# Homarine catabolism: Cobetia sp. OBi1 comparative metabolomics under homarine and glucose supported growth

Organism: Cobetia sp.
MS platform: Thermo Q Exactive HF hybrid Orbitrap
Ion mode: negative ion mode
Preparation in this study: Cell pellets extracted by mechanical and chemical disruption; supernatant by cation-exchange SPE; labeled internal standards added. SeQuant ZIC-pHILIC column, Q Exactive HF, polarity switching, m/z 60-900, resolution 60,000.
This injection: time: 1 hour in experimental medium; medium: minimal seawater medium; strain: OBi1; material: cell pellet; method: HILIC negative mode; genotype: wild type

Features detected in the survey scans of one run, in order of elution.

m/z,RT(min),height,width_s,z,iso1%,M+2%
115.075,21.86,2.2e5,8,-,-,-
328.878,21.88,3.0e4,27,-,-,-
96.976,21.91,2.5e5,5,-,-,-
154.061,21.91,6.2e4,6,-,-,-
141.030,21.91,4.5e4,39,-,-,-
159.030,21.91,4.5e4,15,-,-,-
117.045,21.91,3.6e4,10,-,-,-
90.009,21.93,2.4e5,16,-,-,-
93.008,21.93,2.3e5,16,-,-,-
159.067,21.93,1.9e5,110,-,-,-
119.024,21.93,1.2e5,4,-,-,-
94.003,21.93,9.8e4,6,-,-,-
112.039,21.93,9.3e4,39,-,-,-
100.039,21.93,8.7e4,112,-,-,-
200.997,21.93,7.9e4,109,-,-,-
135.019,21.93,5.3e4,5,-,-,-
132.019,21.93,4.7e4,15,-,-,-
92.032,21.93,4.4e4,37,-,-,-
232.084,21.93,3.9e4,12,-,-,-
169.051,21.93,3.1e4,11,-,-,-
129.038,21.93,2.7e4,7,-,-,-
